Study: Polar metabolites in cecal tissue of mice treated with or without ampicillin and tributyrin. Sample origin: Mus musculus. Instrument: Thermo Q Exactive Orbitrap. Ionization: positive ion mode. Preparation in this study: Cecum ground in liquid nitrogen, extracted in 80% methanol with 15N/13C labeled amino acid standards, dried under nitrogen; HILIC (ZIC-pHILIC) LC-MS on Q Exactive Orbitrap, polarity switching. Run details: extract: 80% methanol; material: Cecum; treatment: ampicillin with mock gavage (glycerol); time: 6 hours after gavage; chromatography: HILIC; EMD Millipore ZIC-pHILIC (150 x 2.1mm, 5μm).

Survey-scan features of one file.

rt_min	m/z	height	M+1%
14.75	160.097	4.8e4	-
14.75	124.052	4.8e4	-
14.75	218.150	4.3e4	-
14.76	439.142	4.3e5	-
14.76	605.287	3.8e5	61
14.76	563.126	3.1e5	19
14.76	571.112	1.4e5	17
14.76	585.109	9.6e4	22
14.76	541.147	9.5e4	20
14.76	720.232	5.1e4	26
14.78	259.092	1.8e5	-
14.78	351.198	1.3e5	-
14.78	387.190	8.4e4	-
14.78	98.060	8.0e4	-
14.78	417.160	6.2e4	-
14.78	325.113	6.2e4	-
14.78	107.047	5.3e4	-
14.79	695.132	5.0e5	23
14.79	455.116	3.6e5	17
14.79	768.121	3.4e5	24
14.79	452.044	1.3e5	15
14.79	592.256	5.5e4	28
14.79	523.166	4.6e4	-
14.79	848.133	4.3e4	39
14.82	164.074	4.2e5	10
14.82	130.097	3.5e5	-
14.82	252.108	3.0e5	15
14.82	198.085	2.7e5	-
14.82	84.044	1.5e5	-
14.82	434.187	1.3e5	-
14.82	370.052	1.2e5	-
14.82	298.097	1.1e5	-
14.82	426.047	9.7e4	-
14.82	137.065	7.3e4	-
14.82	129.138	6.2e4	-
14.82	168.077	5.7e4	-
14.82	278.106	5.6e4	-
14.82	97.039	5.1e4	-
14.82	297.118	5.0e4	-
14.82	176.180	4.9e4	-
14.82	247.165	4.2e4	-
14.82	473.119	2.2e5	17
14.82	717.115	1.1e5	26
14.82	440.145	8.0e4	26
14.82	460.183	4.7e4	-
14.85	400.148	3.5e5	-
14.85	112.050	1.5e5	-
14.85	250.093	8.3e4	-
14.85	141.066	8.3e4	-
14.85	180.086	7.4e4	-
14.85	131.081	6.8e4	-
14.85	420.162	5.9e4	-
14.85	213.094	5.8e4	-
14.85	128.107	4.9e4	-
14.85	241.129	4.6e4	-
14.85	269.107	4.3e4	-
14.85	126.077	4.3e4	-
14.85	318.129	4.2e4	-
14.85	443.134	1.5e5	-
14.85	532.088	8.0e4	19
14.88	104.107	6.4e5	-
14.88	401.139	8.8e4	-
14.88	276.166	6.3e4	-
14.88	139.086	4.5e4	-
14.88	157.170	4.3e4	-
14.88	523.147	9.9e4	14
14.91	72.988	3.7e5	-
14.91	84.044	3.4e5	-
14.91	192.050	1.2e5	-
14.91	177.039	9.0e4	-
14.91	318.177	7.2e4	-
14.91	370.133	7.1e4	-
14.91	207.159	6.6e4	-
14.92	655.154	2.3e5	26
14.92	677.138	9.7e4	21
14.92	450.177	9.2e4	18
14.92	483.187	6.5e4	20
14.92	724.244	4.4e4	38
14.94	205.082	3.0e5	-
14.94	135.101	2.7e5	-
14.94	79.021	2.6e5	-
14.94	292.156	2.0e5	-
14.94	155.106	1.3e5	-
14.94	122.081	1.1e5	-
14.94	204.087	9.7e4	-
14.94	195.123	8.5e4	-
14.94	101.115	7.8e4	-
14.94	171.149	7.6e4	-
14.94	126.055	6.8e4	-
14.94	298.039	5.8e4	-
14.94	117.066	5.6e4	-
14.94	85.028	5.1e4	-
14.94	177.055	4.4e4	-
14.94	95.085	4.3e4	-
14.95	503.187	5.2e4	-
14.97	72.988	3.8e5	-
14.97	76.021	2.9e5	-
14.97	206.048	1.9e5	-
14.97	276.119	1.7e5	-
14.97	76.020	1.1e5	-
14.97	347.050	1.1e5	-
14.97	205.118	8.3e4	-
14.97	245.059	6.2e4	-
14.97	291.160	6.1e4	-
14.97	142.032	4.9e4	-
14.97	87.063	4.9e4	-
14.98	655.310	5.8e4	60
15.01	219.097	4.0e5	10
15.01	233.059	1.8e5	-
15.01	162.021	1.3e5	-
15.01	59.072	1.2e5	-
15.01	175.083	8.0e4	-
15.01	98.984	7.6e4	-
15.01	100.021	6.4e4	-
15.01	137.610	6.4e4	-
15.01	637.158	3.2e5	24
15.01	653.130	1.1e5	25
15.01	659.137	7.1e4	20
15.01	748.298	5.0e4	25
15.01	501.168	4.7e4	25
15.01	675.113	4.6e4	24
15.04	124.999	2.6e5	-
15.04	118.122	1.5e5	-
15.04	331.076	1.5e5	-
15.04	309.129	1.3e5	-
15.04	425.044	1.1e5	-
15.04	337.079	8.1e4	-
15.04	144.065	7.4e4	-
15.04	109.101	6.4e4	-
15.04	97.076	5.9e4	-
15.04	173.092	5.9e4	-
15.04	122.071	5.5e4	-
15.07	60.081	2.3e5	-
15.07	311.099	7.4e4	-
15.07	151.061	7.1e4	-
15.07	110.060	5.0e4	-
15.07	72.044	4.7e4	-
15.08	531.136	3.1e5	17
15.08	812.260	1.1e5	33
15.08	798.240	8.7e4	36
15.08	627.175	6.8e4	27
15.08	820.219	6.6e4	39
15.08	541.162	4.4e4	20
15.10	71.073	1.0e5	-
15.11	589.283	6.6e4	29
15.11	482.198	5.1e4	21
15.14	529.113	2.6e5	18
15.14	696.201	5.2e4	-
15.17	98.984	2.6e5	-
15.17	535.123	6.9e4	20
15.17	582.211	4.7e4	25
15.20	395.161	4.8e5	-
15.20	124.999	4.5e5	-
15.20	58.064	2.4e5	-
15.20	220.081	1.2e5	-
15.20	155.106	1.2e5	-
15.23	302.244	5.4e5	19
15.23	59.073	3.9e5	-
15.23	85.047	2.1e5	-
15.23	427.106	1.1e5	-
15.26	360.150	2.3e5	-
15.26	80.049	8.8e4	-
15.27	548.172	1.7e5	21
15.27	469.120	4.6e4	15
15.29	56.050	3.9e5	-
15.29	132.113	3.0e5	-
15.29	74.060	2.6e5	-
15.29	121.105	8.7e4	-
15.29	286.053	7.0e4	-
15.30	490.177	2.1e5	18
15.30	490.226	6.4e4	19
15.33	149.058	6.0e5	-
15.33	171.076	5.7e5	-
15.33	131.034	3.5e5	-
15.33	85.028	2.7e5	-
15.33	381.079	2.2e5	-
15.33	265.072	2.0e5	-
15.33	249.108	1.3e5	-
15.33	400.147	1.1e5	-
15.33	170.042	1.0e5	-
15.33	143.081	8.6e4	-
15.36	190.071	5.9e5	-
15.36	365.105	2.4e5	-
15.36	60.081	2.3e5	-
15.36	262.151	1.7e5	-
15.36	136.064	1.3e5	-
15.36	192.024	1.2e5	-
15.36	175.071	1.0e5	-
15.36	148.002	9.9e4	-
15.36	404.175	9.2e4	-
15.36	374.096	7.3e4	-
15.39	275.171	2.1e5	-
15.39	172.060	1.8e5	-
15.42	95.060	1.1e5	-
15.42	183.053	5.4e4	-
15.45	79.021	2.9e5	-
15.45	139.098	2.1e5	-
15.45	125.071	1.3e5	-
15.45	233.149	1.3e5	-
15.45	126.022	1.1e5	-
15.45	148.097	8.1e4	-
15.45	204.123	4.5e4	-
15.46	710.224	3.1e5	27
15.46	674.198	6.7e4	46
15.46	726.198	5.5e4	29
15.48	132.113	5.5e5	7
15.48	115.086	2.2e5	-
15.48	274.103	2.1e5	-
15.48	253.122	1.6e5	-
15.48	145.119	1.3e5	-
15.48	99.055	1.2e5	-
15.48	146.165	1.1e5	-
15.48	289.162	9.1e4	-
15.48	234.145	8.4e4	-
15.48	277.103	8.0e4	-
15.48	186.052	6.7e4	-
15.48	92.070	6.3e4	-
15.48	111.092	5.2e4	-
15.48	73.065	4.7e4	-
15.48	266.123	4.7e4	-
15.48	318.129	4.6e4	-
15.48	141.091	4.4e4	-
15.48	174.112	4.2e4	-
15.49	715.207	1.1e5	26
15.49	731.181	7.3e4	27
15.49	688.242	7.2e4	-
15.49	471.182	5.0e4	-
15.52	149.082	2.2e5	-
15.52	98.060	1.6e5	-
15.52	345.105	7.3e4	-
15.52	145.049	7.0e4	-
15.52	198.097	5.8e4	-
15.52	160.076	5.4e4	-
15.52	186.149	4.5e4	-
15.52	198.149	4.4e4	-
15.52	812.259	9.1e4	35
15.52	470.144	9.0e4	20
15.52	576.258	5.3e4	33
15.52	710.252	4.3e4	22
15.55	144.065	5.3e5	-
15.55	306.129	3.0e5	-
15.55	180.086	1.7e5	-
15.55	64.016	1.2e5	-
15.55	163.060	8.6e4	-
15.55	191.111	7.4e4	-
15.55	97.028	6.7e4	-
15.55	303.177	5.8e4	-
15.55	298.097	5.7e4	-
15.55	738.245	3.9e5	28
15.55	666.244	2.2e5	27
15.55	505.176	1.9e5	22
15.55	730.237	6.5e4	-
15.55	559.095	6.4e4	20
15.55	487.165	6.1e4	-
15.55	553.155	5.0e4	-
15.55	626.176	4.8e4	-
15.58	325.113	2.1e5	-
15.58	428.176	2.1e5	-
15.58	335.064	1.4e5	-
15.58	292.102	1.0e5	-
15.58	282.118	1.0e5	-
15.58	343.123	1.0e5	-
15.58	70.065	9.8e4	-
15.58	103.086	9.2e4	-
15.58	127.039	9.0e4	-
15.58	218.125	8.5e4	-
15.58	202.071	7.9e4	-
15.58	309.165	7.3e4	-
15.58	234.097	4.8e4	-
15.58	88.050	4.6e4	-
15.58	130.123	4.6e4	-
15.58	235.080	4.2e4	-
15.58	660.182	1.1e5	34
15.58	548.199	9.2e4	28
15.58	773.212	8.4e4	44
15.58	476.161	8.1e4	-
15.58	768.257	4.6e4	34
15.61	204.087	2.0e5	-
15.61	157.061	1.9e5	-
15.61	187.019	1.7e5	-
15.61	285.119	1.2e5	-
15.61	113.071	9.8e4	-
15.61	261.155	9.6e4	-
15.61	133.061	6.0e4	-
15.61	138.055	4.4e4	-
15.61	278.123	4.3e4	-
15.61	261.121	4.2e4	-
15.61	456.201	1.7e5	19
15.61	608.239	1.1e5	26
15.61	754.219	1.0e5	34
15.61	776.204	6.7e4	42
15.61	643.224	6.0e4	23
15.61	480.182	5.7e4	28
15.61	676.160	5.1e4	42
15.61	515.111	4.4e4	24
15.61	682.178	4.3e4	34
15.61	789.185	4.1e4	-
15.64	139.055	6.2e5	-
15.64	384.115	5.9e5	14
15.64	74.023	4.4e5	-
15.64	271.103	1.9e5	-
15.64	129.066	1.5e5	-
15.64	92.046	1.0e5	-
15.64	342.139	8.8e4	-
15.64	60.056	7.5e4	-
15.64	281.103	7.3e4	-
15.64	135.042	6.5e4	-
15.64	219.134	6.4e4	-
15.64	349.117	5.7e4	-
15.64	235.092	4.7e4	-
15.64	289.150	4.7e4	-
15.64	166.046	4.4e4	-
15.64	541.174	3.5e5	24
15.64	557.148	2.0e5	26
15.64	519.193	6.8e4	21
15.67	100.075	4.8e5	-
15.67	282.099	3.0e5	-
15.67	245.061	1.5e5	-
15.67	146.081	9.1e4	-
15.67	178.009	8.1e4	-
15.67	70.029	7.3e4	-
15.67	175.071	7.1e4	-
15.67	117.102	6.7e4	-
15.67	350.228	6.2e4	-
15.67	193.982	5.7e4	-
15.67	275.052	5.2e4	-
15.67	328.125	5.1e4	-
15.67	292.114	4.6e4	-
15.67	252.048	4.5e4	-
15.67	193.133	4.5e4	-
15.67	115.050	4.2e4	-
15.68	511.096	1.6e5	14
15.70	176.055	4.8e5	-
15.70	232.140	2.8e5	-
15.70	158.045	1.3e5	-
15.70	76.076	6.3e4	-
15.70	172.097	5.5e4	-
15.70	198.037	4.9e4	-
15.71	705.185	1.4e5	30
15.71	721.153	4.5e4	-
15.77	149.023	4.4e4	-
15.77	179.048	4.4e4	-
15.77	178.071	4.1e4	-
15.77	457.166	2.7e5	19
15.77	454.149	2.4e5	18
15.80	332.156	3.5e5	16
15.80	306.058	2.8e5	-
15.80	199.017	1.5e5	-
15.80	367.016	1.2e5	-
15.80	275.135	1.1e5	-
15.80	220.081	1.0e5	-
15.80	272.088	9.5e4	-
15.80	249.108	7.3e4	-
15.80	280.103	5.0e4	-
15.80	247.129	4.5e4	-
15.80	684.255	1.2e5	27
15.80	536.219	8.7e4	22
15.80	439.156	5.1e4	17
15.80	561.015	5.1e4	-
15.83	114.091	4.6e5	-
15.83	140.011	2.6e5	-
15.83	345.034	2.5e5	-
15.83	190.047	1.4e5	-
15.83	302.063	1.4e5	-
15.83	241.154	1.2e5	-
15.83	250.998	1.1e5	-
15.83	219.097	9.7e4	-
15.83	249.054	9.2e4	-
15.83	109.076	7.5e4	-
15.83	388.998	6.6e4	-
15.83	158.081	6.2e4	-
15.83	294.101	5.8e4	-
15.83	164.055	4.5e4	-
15.83	126.066	4.4e4	-
15.84	446.133	1.3e5	18
15.84	539.015	4.5e4	24
15.86	305.145	2.5e5	16
15.86	210.977	1.6e5	-
15.86	122.081	1.1e5	-
15.86	284.053	9.6e4	-
15.86	276.084	7.9e4	-
15.86	252.108	6.5e4	-
15.86	232.959	6.4e4	-
15.86	201.111	5.7e4	-
15.86	288.119	5.6e4	-
15.86	188.055	5.0e4	-
15.86	230.175	4.9e4	-
15.86	324.045	4.4e4	-
15.87	582.061	1.4e5	16
15.87	598.035	6.7e4	17
15.87	442.186	4.7e4	21
15.90	293.098	5.6e5	-
15.90	100.075	4.6e5	-
15.90	315.080	3.4e5	-
15.90	106.086	2.7e5	-
15.90	89.071	1.1e5	-
15.90	70.065	9.1e4	-
15.90	132.065	7.5e4	-
15.90	114.055	7.2e4	-
15.90	216.985	6.8e4	-
